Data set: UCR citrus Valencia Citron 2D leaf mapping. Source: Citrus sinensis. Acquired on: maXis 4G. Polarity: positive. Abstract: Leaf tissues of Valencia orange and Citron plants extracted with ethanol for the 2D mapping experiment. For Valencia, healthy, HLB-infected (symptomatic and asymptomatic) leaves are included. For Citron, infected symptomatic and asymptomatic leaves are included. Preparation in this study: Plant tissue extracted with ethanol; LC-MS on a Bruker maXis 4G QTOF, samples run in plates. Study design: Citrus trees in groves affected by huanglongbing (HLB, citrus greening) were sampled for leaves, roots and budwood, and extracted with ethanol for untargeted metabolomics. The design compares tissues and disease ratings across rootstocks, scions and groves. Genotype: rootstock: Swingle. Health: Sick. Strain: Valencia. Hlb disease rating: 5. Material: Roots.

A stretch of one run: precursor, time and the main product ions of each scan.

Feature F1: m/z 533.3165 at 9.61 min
181.0888/0.016
192.0773/0.013
195.0970/0.014
206.0948/0.020
219.1083/0.019
220.1093/0.077
221.1167/0.024
222.1258/0.011
234.1278/0.109
235.1049/0.014
235.1343/0.121
236.1361/0.018
248.1428/0.016
250.1584/1.000
251.1627/0.194
389.1985/0.015

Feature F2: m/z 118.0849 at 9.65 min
76.9287/0.092
85.9145/0.036
96.9915/0.061
118.0862/1.000

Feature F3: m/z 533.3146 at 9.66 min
143.0776/0.012
181.0917/0.015
194.0969/0.014
195.1072/0.021
208.1102/0.014
220.1103/0.057
221.1138/0.017
234.1285/0.130
235.1351/0.130
236.1325/0.011
248.1416/0.014
250.1580/1.000
251.1616/0.208
252.1694/0.022
266.1557/0.012
445.2625/0.030
446.2698/0.010
533.3184/0.040

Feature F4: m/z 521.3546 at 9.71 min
121.0982/0.015
124.9894/0.022
150.0967/0.015
173.1331/0.018
196.1115/0.057
205.1177/0.099
214.1197/0.046
309.1342/0.018
321.2055/0.024
351.1941/0.017
353.1646/0.019
354.2319/1.000
354.6802/0.023
354.7333/0.450
355.2364/0.104
355.7320/0.034
356.2288/0.032
363.7315/0.023
374.7402/0.064
375.2514/0.021
427.2157/0.015
519.2291/0.025

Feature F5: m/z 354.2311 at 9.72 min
81.0688/0.016
85.0639/0.013
110.9753/0.017
121.0572/0.014
128.9857/0.019
146.9940/0.021
184.1164/0.013
187.1051/0.032
196.1100/0.064
205.1157/0.071
214.1208/0.026
243.0833/0.014
262.1725/0.013
281.1092/0.015
299.1132/0.017
305.1378/0.014
317.2496/0.016
335.2562/0.031
336.2655/0.013
349.0567/0.020
352.2857/0.014
354.2315/1.000

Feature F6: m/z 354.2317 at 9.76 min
106.0661/0.072
127.0480/0.080
144.0431/0.088
174.1168/0.083
182.1220/0.097
187.0425/0.077
195.0582/0.091
205.1189/0.180
241.0742/0.083
271.2200/0.094
290.0680/0.088
294.2325/0.105
300.8927/0.077
307.0831/0.075
313.0365/0.080
313.6933/0.075
321.1931/0.099
322.2177/0.088
331.2953/0.105
335.2544/0.122
352.2534/0.168
354.2334/1.000

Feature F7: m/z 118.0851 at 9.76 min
116.0555/0.089
118.0845/1.000

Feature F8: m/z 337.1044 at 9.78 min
95.0874/0.084
165.0193/0.134
179.0999/0.084
195.1417/0.094
196.1095/0.094
203.1781/0.084
207.0651/0.097
212.8713/0.087
225.1045/0.128
248.1820/0.087
266.1585/0.121
270.9202/0.097
289.2735/0.117
304.1403/0.101
308.0788/0.134
308.9052/0.094
313.8656/0.087
317.2491/0.158
318.2473/0.161
335.2511/0.232
335.2911/0.087
337.1028/1.000

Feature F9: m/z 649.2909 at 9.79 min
181.0909/0.028
264.1378/0.035
266.1490/0.044
280.1728/0.046
284.0532/0.053
284.1713/0.022
310.0676/0.039
310.1092/0.050
310.1800/0.022
311.0755/0.021
324.0889/0.053
338.1012/0.128
339.1009/0.025
340.1164/0.146
341.1169/0.036
390.0971/0.027
391.0991/0.025
420.1450/0.114
421.1464/0.027
466.1866/0.036
603.2537/0.023
649.2916/1.000

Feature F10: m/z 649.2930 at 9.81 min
196.1158/0.038
266.1548/0.085
280.1724/0.090
283.0437/0.038
284.0524/0.048
296.0905/0.081
310.0728/0.067
310.1075/0.102
310.1811/0.035
324.0774/0.042
325.0916/0.035
338.1002/0.198
340.1174/0.190
364.1233/0.031
390.0948/0.045
405.1195/0.048
420.1449/0.129
421.1492/0.042
466.1837/0.041
603.2367/0.048
604.2505/0.029
649.2906/1.000

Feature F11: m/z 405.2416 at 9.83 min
95.0842/0.064
131.0473/0.112
159.0452/0.091
163.1430/0.107
187.0375/0.047
189.0538/0.652
190.0559/0.083
203.0707/0.089
215.0685/0.060
229.0869/0.066
241.0874/0.052
243.1006/0.047
244.1054/0.057
255.1022/0.489
256.1038/0.135
269.1162/0.229
281.1161/0.124
282.1190/0.057
283.1334/0.053
311.1613/0.048
403.1885/1.000
405.2408/0.277

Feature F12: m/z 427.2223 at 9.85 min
135.1169/0.054
155.0461/0.046
204.1846/0.046
244.8489/0.054
250.1684/0.047
255.0670/0.052
257.0797/0.070
269.0785/0.075
284.0679/0.046
314.1451/0.077
327.1533/0.049
329.1660/0.056
380.2003/0.067
381.2059/1.000
382.2064/0.268
383.2142/0.051
385.4023/0.062
404.7538/0.047
405.6862/0.049
417.2360/0.062
420.9803/0.064
427.2243/0.696

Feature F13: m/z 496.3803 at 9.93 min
109.0981/0.091
123.1143/0.110
129.0672/0.091
157.0711/0.096
162.1426/0.094
187.1432/0.096
189.0495/0.088
211.1465/0.083
241.1546/0.085
289.1455/0.105
333.2096/0.091
353.2637/0.085
379.2070/0.102
379.3106/0.091
405.8661/0.102
409.2466/0.085
437.3269/0.091
451.7806/0.085
455.3609/0.116
462.2294/0.094
489.8513/0.088
496.3741/1.000

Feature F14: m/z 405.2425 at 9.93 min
95.0835/0.079
121.1029/0.084
131.0498/0.142
135.1116/0.090
159.0427/0.076
163.1470/0.472
189.0541/0.779
190.0555/0.099
199.0394/0.061
203.0687/0.375
229.0848/0.159
243.1006/0.280
255.1021/1.000
256.1049/0.131
267.1038/0.075
269.1167/0.775
270.1178/0.072
281.1174/0.131
283.1315/0.061
295.1336/0.092
323.1616/0.059
405.2441/0.590

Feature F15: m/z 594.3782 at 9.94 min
86.0997/0.022
203.0699/0.016
337.1090/0.016
354.2177/0.018
355.7133/0.014
368.2137/0.023
382.2164/0.020
390.8253/0.014
393.7514/0.016
396.7536/0.014
410.7572/0.038
411.2541/0.033
411.7680/0.016
415.7487/0.018
423.7529/0.030
506.8339/0.017
523.8490/0.023
537.3536/0.018
558.6578/0.014
580.3708/0.021
586.3925/0.016
594.3785/1.000

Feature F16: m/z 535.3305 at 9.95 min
168.0807/0.049
169.0855/0.013
180.0804/0.021
181.0889/0.096
182.0944/0.024
183.1058/0.017
184.1111/0.023
196.1118/0.230
197.1137/0.035
237.1476/0.021
251.1638/0.010
252.1740/1.000
253.1783/0.172
286.1571/0.011
391.2116/0.012
447.2779/0.027
448.2751/0.012
477.3302/0.024
479.2600/0.014
535.3342/0.073

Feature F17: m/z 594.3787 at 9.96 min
86.0935/0.030
187.0453/0.021
203.0689/0.108
204.0752/0.026
245.0766/0.056
320.1765/0.029
337.0897/0.021
396.4814/0.023
410.7528/0.038
418.8263/0.023
427.2303/0.031
472.2777/0.029
480.2891/0.026
482.4173/0.025
494.3106/0.027
523.8366/0.023
527.8583/0.022
537.2656/0.023
567.6816/0.024
580.8886/0.024
591.1004/0.025
594.3805/1.000

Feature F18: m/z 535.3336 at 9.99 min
162.1406/0.019
168.0798/0.029
181.0853/0.074
182.0923/0.042
196.1125/0.257
197.1119/0.039
229.0816/0.034
235.1345/0.029
250.1572/0.223
251.1645/0.045
252.1742/1.000
253.1783/0.186
260.2057/0.020
352.2040/0.020
435.9562/0.027
444.2590/0.034
447.2896/0.035
477.2603/0.020
477.3279/0.113
515.3052/0.022
532.3057/0.051
533.3215/0.079

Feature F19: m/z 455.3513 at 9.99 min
84.0503/0.114
95.0864/0.157
121.0991/0.106
122.0975/0.125
123.1176/0.173
125.0962/0.192
127.1078/0.118
145.0963/0.145
163.1149/0.122
229.0822/0.157
273.1542/0.133
301.8696/0.125
311.2386/0.353
312.2419/0.165
366.8678/0.145
393.8490/0.141
412.3002/0.110
429.0885/0.110
430.3177/0.118
437.3524/0.274
453.7117/0.137
455.3571/1.000

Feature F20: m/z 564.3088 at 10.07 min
184.1091/0.048
194.0969/0.121
215.0305/0.057
229.0467/0.044
231.0688/0.051
236.1066/0.042
252.1624/0.052
257.0795/0.129
258.0865/0.062
269.1202/0.056
273.1502/0.056
287.1268/0.239
297.1107/0.083
313.1425/1.000
314.1380/0.092
331.2199/0.065
368.1261/0.046
454.2412/0.120
455.2437/0.046
495.2190/0.046
497.2567/0.060
564.3086/0.679

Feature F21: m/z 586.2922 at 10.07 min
190.1097/0.067
243.1430/0.058
259.1104/0.088
278.0924/0.065
301.1530/0.062
308.1923/0.075
309.1656/0.065
329.8829/0.058
334.1216/0.103
335.1235/0.172
345.0627/0.062
353.3296/0.078
402.9546/0.069
403.1872/0.123
405.1182/0.071
501.1820/0.067
517.2267/0.062
526.9354/0.062
537.1002/0.060
573.2127/0.058
584.7567/0.065
586.2922/1.000

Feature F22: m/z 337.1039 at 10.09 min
215.1396/0.073
216.0982/0.073
231.2204/0.107
232.1187/0.098
236.0759/0.070
239.0449/0.079
255.1271/0.085
259.0949/0.091
261.0649/0.070
295.1184/0.110
303.8441/0.134
313.2014/0.296
314.1978/0.094
327.1740/0.110
331.2169/0.491
332.2277/0.116
333.0802/0.101
333.2256/0.098
335.1721/0.104
335.2190/0.384
335.2543/0.210
337.1043/1.000

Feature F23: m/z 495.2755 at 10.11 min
119.0891/0.091
157.1033/0.089
165.0625/0.094
181.1032/0.237
185.1282/0.089
189.1571/0.122
199.1475/0.100
201.0529/0.113
219.0639/0.081
225.1650/0.096
229.1180/0.083
241.1577/0.081
259.1077/0.083
277.1250/0.146
304.1768/0.087
319.1626/0.096
321.2135/0.083
347.1986/0.087
348.2097/0.135
375.1967/0.190
393.2121/0.187
495.2690/1.000

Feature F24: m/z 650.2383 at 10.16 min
169.0891/0.044
181.0883/0.135
189.8213/0.043
196.1134/0.121
238.1600/0.044
242.0438/0.044
254.1187/0.047
266.1542/0.183
274.0775/0.064
284.0471/0.042
284.1642/0.117
285.1770/0.049
298.1123/0.050
310.1070/0.394
311.1106/0.107
338.1031/0.649
339.1064/0.101
340.1145/0.160
403.2898/0.054
404.2761/0.052
460.2979/0.045
650.2389/1.000

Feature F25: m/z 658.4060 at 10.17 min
180.0777/0.095
181.0870/0.095
182.0916/0.103
183.0977/0.055
196.1138/0.334
224.1103/0.041
238.1571/0.064
266.1537/0.072
267.1554/0.062
284.1584/0.056
306.1124/0.040
306.1465/0.524
324.1167/0.043
324.1644/0.040
331.2695/0.042
337.1031/0.041
363.9617/0.038
375.2498/0.465
376.1794/0.040
376.2509/0.046
403.2892/0.057
658.4076/1.000

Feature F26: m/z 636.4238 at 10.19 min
121.0275/0.217
121.0988/0.086
148.1932/0.088
168.0809/0.102
180.0820/0.118
181.0888/0.369
184.1212/0.120
196.1102/0.743
204.0706/0.070
210.0862/0.082
224.1054/0.096
226.1157/0.116
236.1408/0.090
238.1557/0.241
248.1416/0.102
266.1561/1.000
267.1569/0.263
284.1640/0.650
341.1248/0.076
535.2467/0.076
618.4084/0.084
636.4277/0.163

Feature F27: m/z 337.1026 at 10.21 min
82.9445/0.072
83.0807/0.127
125.0551/0.052
133.9683/0.096
171.9620/0.088
175.1302/0.088
195.8753/0.064
220.1205/0.092
229.0848/0.064
248.1461/0.076
254.2472/0.084
262.7141/0.064
270.8903/0.088
272.8872/0.088
282.0610/0.131
317.1823/0.112
323.9629/0.131
335.1218/0.080
335.1724/0.076
335.2063/0.072
335.2649/0.088
337.1051/1.000

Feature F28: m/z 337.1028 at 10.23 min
129.9789/0.079
131.0865/0.091
145.0509/0.111
189.0569/0.075
230.9378/0.139
234.9209/0.127
263.1967/0.060
264.1343/0.099
289.8865/0.067
311.9064/0.075
314.6873/0.071
331.2260/0.048
335.2176/0.099
335.2422/0.063
337.1033/1.000

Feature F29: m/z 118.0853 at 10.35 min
78.9792/0.029
118.0850/1.000

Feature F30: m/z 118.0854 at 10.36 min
88.0028/0.108
118.0856/1.000

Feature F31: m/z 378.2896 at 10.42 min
81.0636/0.039
85.0986/0.052
99.0200/0.045
112.0280/0.138
121.0266/0.245
223.0498/0.040
245.1541/0.112
257.1663/0.044
267.2665/0.133
271.0985/0.062
313.1497/0.044
325.1450/0.063
333.1413/0.043
341.2348/0.178
341.3040/0.275
342.3095/0.106
359.2502/0.210
359.3119/0.217
360.2438/0.068
360.3155/0.074
365.8006/0.043
378.2883/1.000

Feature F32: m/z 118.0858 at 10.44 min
76.9301/0.042
118.0848/1.000

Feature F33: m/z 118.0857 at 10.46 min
116.9730/0.261
117.9310/0.041
117.9569/0.131
118.0853/1.000
118.1167/0.050

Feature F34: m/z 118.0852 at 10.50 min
116.9699/0.239
117.9597/0.279
117.9768/0.199
118.0857/1.000

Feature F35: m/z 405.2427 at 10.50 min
118.1166/0.020
155.0827/0.031
178.8940/0.018
187.0394/0.018
189.0519/0.018
197.0530/0.018
198.0766/0.018
211.0708/0.023
212.0386/0.034
227.0686/0.039
243.1006/0.358
243.1764/0.020
244.1071/0.129
251.0756/0.018
278.9550/0.018
289.1271/0.018
334.8680/0.018
350.1843/0.020
373.2171/0.031
373.8863/0.018
383.8418/0.018
405.2440/1.000

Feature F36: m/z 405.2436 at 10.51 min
116.9183/0.017
128.0577/0.017
138.9929/0.018
189.0961/0.018
197.0126/0.021
199.0791/0.017
211.0744/0.065
213.0573/0.024
213.1003/0.016
227.0709/0.069
228.0896/0.019
243.0443/0.023
243.1011/0.301
244.1035/0.053
245.1051/0.018
249.1000/0.017
284.1660/0.017
323.8699/0.017
374.2170/0.028
382.7988/0.017
403.1782/0.028
405.2438/1.000

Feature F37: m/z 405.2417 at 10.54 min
148.0075/0.041
184.8862/0.052
189.1713/0.066
191.9437/0.055
195.0989/0.039
200.0840/0.041
224.8962/0.041
229.0876/0.044
243.1014/0.385
244.1067/0.061
245.0816/0.048
275.1606/0.039
290.0731/0.046
335.1364/0.052
359.7585/0.039
363.0903/0.041
373.1685/0.055
377.2755/0.057
394.2392/0.044
395.2234/0.046
403.1888/0.065
405.2426/1.000

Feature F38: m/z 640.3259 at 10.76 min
123.0707/0.083
150.0509/0.159
151.0580/0.078
166.0474/1.000
167.0503/0.124
168.0789/0.113
181.0886/0.164
196.1118/0.253
203.0713/0.554
205.0829/0.091
210.1216/0.081
229.0843/0.099
230.0837/0.105
234.1091/0.097
259.0086/0.078
266.1543/0.277
284.1651/0.167
396.2560/0.780
397.2548/0.320
511.3629/0.089
565.2488/0.086
640.3294/0.791

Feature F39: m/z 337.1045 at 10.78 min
149.1349/0.078
184.8865/0.082
188.1646/0.085
190.1092/0.089
195.0544/0.071
211.1296/0.050
235.0066/0.093
244.9121/0.082
249.1840/0.053
249.9137/0.100
263.2445/0.078
280.8452/0.064
282.0405/0.060
287.1002/0.078
290.8694/0.060
319.2757/0.057
320.2620/0.100
332.8234/0.082
333.8620/0.057
334.1380/0.121
335.1809/0.064
337.1019/1.000

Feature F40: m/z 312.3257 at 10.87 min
161.0982/0.132
164.9133/0.056
184.1821/0.076
199.0522/0.072
205.8412/0.089
213.0557/0.056
229.1137/0.076
236.8338/0.105
242.8936/0.076
245.8744/0.053
248.9091/0.053
251.0822/0.086
269.0492/0.112
271.0921/0.069
271.8016/0.089
285.0404/0.086
290.1204/0.079
293.1160/0.069
308.8143/0.066
310.3020/0.099
310.3462/0.072
312.3222/1.000

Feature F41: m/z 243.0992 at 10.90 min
131.0486/1.000
159.0402/0.370
159.9667/0.478
161.0581/0.826
171.0789/0.304
179.9765/0.522
201.0498/0.457
211.0540/0.435
213.0871/0.348
216.0704/0.609
220.8707/0.370
220.8980/0.283
229.0798/0.435
229.8939/0.478
233.0877/0.739
237.0818/0.696
238.8988/0.239

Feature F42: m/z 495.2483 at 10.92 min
83.0837/0.044
134.0688/0.036
147.1214/0.054
161.1314/0.064
187.0345/0.039
189.0508/0.033
202.0519/0.051
237.0302/0.045
251.0648/0.040
280.7094/0.045
300.8785/0.045
307.9205/0.036
313.1360/0.053
335.1267/0.378
336.1270/0.087
337.1349/0.039
348.2340/0.048
387.2618/0.033
390.7746/0.033
429.2657/0.033
473.2218/0.039
495.2501/1.000

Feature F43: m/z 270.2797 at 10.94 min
124.9732/0.529
125.1311/1.000
159.9011/0.471
206.8880/0.765
216.1383/1.000
242.1290/0.706

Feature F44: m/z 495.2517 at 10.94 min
133.9721/0.044
197.1904/0.042
200.9072/0.048
201.1583/0.042
237.1117/0.050
286.1182/0.054
307.7497/0.044
334.2545/0.074
335.1241/0.486
336.1323/0.147
338.1150/0.088
365.3397/0.042
406.0420/0.048
415.7433/0.062
429.2697/0.052
430.2831/0.050
431.8796/0.054
438.7588/0.042
475.6675/0.046
476.0295/0.050
493.3676/0.046
495.2487/1.000

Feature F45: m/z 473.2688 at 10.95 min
215.1453/0.087
217.0510/0.194
229.0487/0.229
229.0878/0.142
243.1056/0.116
257.0776/0.181
259.0980/0.158
266.0799/0.084
271.0970/0.190
272.0997/0.090
313.1435/1.000
314.1499/0.168
337.1265/0.242
338.1203/0.090
361.3596/0.094
417.2197/0.119
418.1926/0.129
425.7804/0.103
457.3734/0.110
471.2562/0.106
471.3523/0.110
473.2694/0.852

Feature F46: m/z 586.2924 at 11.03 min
163.0828/0.037
202.9039/0.026
214.0570/0.023
243.1770/0.022
274.8421/0.024
333.2098/0.031
335.2065/0.046
340.0330/0.026
375.1494/0.034
403.1866/0.402
404.1884/0.085
406.2072/0.035
414.2587/0.022
443.1316/0.026
494.7134/0.023
518.9880/0.026
524.2259/0.022
524.5920/0.024
532.2439/0.024
582.8179/0.026
584.3450/0.025
586.2925/1.000

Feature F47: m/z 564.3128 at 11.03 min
106.0618/0.031
149.1298/0.034
226.1397/0.032
226.9384/0.039
234.8096/0.031
243.0623/0.031
246.9552/0.036
256.1024/0.046
262.8651/0.033
270.0812/0.039
325.1534/0.065
326.1365/0.037
339.1631/0.086
353.1973/0.048
381.2054/1.000
382.2084/0.268
429.2281/0.032
472.8057/0.040
502.2021/0.046
523.2465/0.037
525.7756/0.034
564.3144/0.240

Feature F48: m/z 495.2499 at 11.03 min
173.0958/0.055
186.0539/0.045
186.0731/0.102
214.0655/0.055
226.9496/0.071
243.2077/0.048
267.0616/0.055
288.0985/0.045
335.1287/0.352
336.1247/0.107
337.1252/0.064
354.2317/0.071
362.8592/0.057
381.1991/0.045
385.0395/0.045
395.9619/0.062
430.8333/0.048
431.9434/0.048
451.0141/0.045
454.7618/0.081
479.7036/0.045
495.2524/1.000

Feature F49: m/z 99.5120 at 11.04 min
88.0226/0.311
97.0072/1.000
97.8719/0.245

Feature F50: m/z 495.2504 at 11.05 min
80.9476/0.047
162.9077/0.047
186.8878/0.047
213.0609/0.064
230.8735/0.047
234.9818/0.057
235.7907/0.071
258.0660/0.052
263.1012/0.047
267.0955/0.173
277.0800/0.057
286.0170/0.045
306.9496/0.052
327.1052/0.052
335.1277/0.411
387.6931/0.047
412.0361/0.045
432.7539/0.054
433.7970/0.045
480.8040/0.059
488.5273/0.050
495.2517/1.000

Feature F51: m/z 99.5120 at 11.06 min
74.9353/0.196
85.5176/0.147
88.0031/0.098
97.0110/0.818
99.5109/1.000

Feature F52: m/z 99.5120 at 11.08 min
88.0018/0.659
88.0227/0.271
97.0100/1.000
98.0070/0.481

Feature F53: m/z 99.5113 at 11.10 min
88.0067/0.358
92.9488/0.182
96.0071/0.208
97.0086/1.000

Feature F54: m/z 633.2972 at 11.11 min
229.0195/0.062
232.1086/0.086
234.1242/0.118
235.1373/0.084
242.1496/0.062
247.0421/0.071
249.1416/0.081
250.1543/0.148
270.0746/0.069
284.0421/0.097
310.1089/0.435
338.1010/0.904
339.1117/0.069
340.1187/0.180
341.1295/0.066
502.1852/0.079
519.9447/0.066
557.2238/0.090
587.2489/0.597
588.1867/0.084
588.2460/0.180
633.2912/1.000

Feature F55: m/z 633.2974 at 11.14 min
97.0929/0.050
219.1075/0.081
234.1220/0.090
235.1362/0.057
249.1495/0.077
250.1552/0.262
267.0524/0.073
282.0654/0.052
308.0532/0.116
310.1056/0.454
311.1074/0.130
338.1022/0.937
339.1042/0.199
340.1126/0.098
390.1307/0.135
503.1986/0.064
572.2353/0.055
587.2515/0.955
588.2511/0.145
589.2579/0.067
590.2689/0.052
633.2911/1.000

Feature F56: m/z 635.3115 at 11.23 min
194.0955/0.045
196.1044/0.055
250.1587/0.040
251.1682/0.052
252.1723/0.217
253.1794/0.037
310.1094/0.219
311.1191/0.040
338.1016/1.000
339.1043/0.127
390.1266/0.049
391.1357/0.038
463.1611/0.037
503.1700/0.037
505.2100/0.040
561.5922/0.040
589.2753/0.507
590.2688/0.365
591.2679/0.048
592.8891/0.040
633.2898/0.074
635.3127/0.998

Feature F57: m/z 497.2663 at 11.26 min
84.0520/0.026
85.0651/0.025
119.0487/0.029
161.0398/0.027
162.9086/0.029
177.1627/0.029
220.1068/0.060
228.0839/0.027
249.7893/0.057
250.1646/0.116
267.1010/0.034
269.0733/0.025
269.1414/0.025
274.7685/0.035
330.0948/0.031
335.0569/0.025
348.9596/0.032
387.0114/0.032
434.7830/0.034
441.2043/0.029
468.8262/0.027
497.2686/1.000

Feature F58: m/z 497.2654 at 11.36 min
147.0511/0.019
174.9041/0.020
195.9321/0.025
201.0536/0.021
209.0092/0.023
211.9536/0.026
284.8124/0.033
292.1114/0.031
292.7207/0.021
302.8003/0.027
335.0806/0.021
335.1258/0.080
335.8470/0.023
336.1237/0.047
342.9760/0.031
360.3094/0.065
362.8482/0.023
468.7520/0.020
475.4070/0.027
494.2747/0.021
495.1909/0.022
497.2659/1.000

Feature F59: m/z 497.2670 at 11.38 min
87.0395/0.036
174.9973/0.031
190.9050/0.030
210.8865/0.030
251.0704/0.030
252.8468/0.046
264.8610/0.033
279.9147/0.047
296.1549/0.030
311.0904/0.053
335.1265/0.117
336.1252/0.038
373.2568/0.036
388.2566/0.031
405.3705/0.036
414.7668/0.033
434.1702/0.033
441.2116/0.110
444.7318/0.031
446.7180/0.043
475.9527/0.037
497.2644/1.000

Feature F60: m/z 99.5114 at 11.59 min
78.9998/0.272
88.0003/0.130
97.0078/1.000
97.0283/0.160

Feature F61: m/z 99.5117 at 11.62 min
74.9359/0.242
97.0090/1.000

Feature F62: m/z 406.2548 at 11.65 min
83.0855/0.208
97.0270/0.125
109.0185/0.128
145.0452/0.151
176.0450/0.177
183.0294/0.128
326.2136/0.117
372.0805/0.125
384.2385/0.230
385.7378/0.947
386.0000/0.208
386.2373/0.630
386.4574/0.128
386.7432/0.260
386.9286/0.211
387.9824/0.272
394.2275/0.147
394.7455/1.000
395.2431/0.600
395.7464/0.253
396.2581/0.151
396.7435/0.196

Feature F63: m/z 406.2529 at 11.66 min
85.0279/0.299
86.1042/0.155
109.0270/0.191
138.8280/0.135
140.9756/0.104
145.0497/0.271
166.9954/0.163
204.0302/0.219
216.0404/0.116
238.0987/0.127
284.0510/0.143
370.7089/0.131
384.1907/0.147
385.2344/0.124
385.7401/1.000
386.2415/0.295
386.7283/0.183
387.2464/0.215
388.7208/0.112
394.7415/0.602
395.2413/0.335
396.2479/0.155
